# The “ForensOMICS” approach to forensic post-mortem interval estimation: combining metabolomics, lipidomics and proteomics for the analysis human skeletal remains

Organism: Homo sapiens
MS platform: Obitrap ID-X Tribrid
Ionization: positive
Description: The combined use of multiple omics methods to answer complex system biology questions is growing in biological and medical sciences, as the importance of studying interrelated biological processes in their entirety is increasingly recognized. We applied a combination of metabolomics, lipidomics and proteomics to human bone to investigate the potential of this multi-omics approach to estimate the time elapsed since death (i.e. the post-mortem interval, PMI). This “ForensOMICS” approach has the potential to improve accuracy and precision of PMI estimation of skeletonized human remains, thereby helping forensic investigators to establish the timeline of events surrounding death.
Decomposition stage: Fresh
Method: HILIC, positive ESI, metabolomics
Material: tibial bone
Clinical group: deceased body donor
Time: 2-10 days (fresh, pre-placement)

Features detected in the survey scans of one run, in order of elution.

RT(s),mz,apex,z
25,363.3095,4.7e4,-
25,749.5366,4.4e4,-
28,173.4615,2.4e5,-
28,778.0430,2.1e5,-
28,493.9833,1.7e5,-
28,582.0350,1.3e5,-
28,879.6087,1.2e5,-
28,843.5798,9.6e4,-
28,626.0613,9.0e4,-
28,666.4654,8.6e4,-
28,569.0664,8.2e4,-
28,668.9812,7.5e4,-
28,305.1560,7.5e4,-
28,863.5334,5.4e4,2
28,924.6383,5.2e4,-
28,467.8014,5.0e4,-
28,349.1823,4.9e4,-
28,553.4848,4.6e4,-
28,688.4823,4.4e4,-
30,567.6940,7.9e4,-
30,370.7348,5.8e4,-
30,732.5081,4.6e4,-
32,508.3239,2.0e5,-
32,567.0247,1.9e5,-
32,753.9708,9.7e4,-
32,445.7888,7.2e4,-
32,597.0452,6.6e4,-
32,688.4324,5.8e4,-
32,525.0415,5.3e4,-
32,186.2209,4.0e4,-
33,665.4170,3.0e5,-
33,577.7416,2.8e5,-
33,777.5413,2.4e5,-
33,792.5596,2.3e5,-
33,799.5540,2.2e5,1
33,857.5954,2.0e5,2
33,173.4593,1.9e5,-
33,814.5726,1.6e5,-
33,797.4940,1.5e5,1
33,477.3084,1.5e5,-
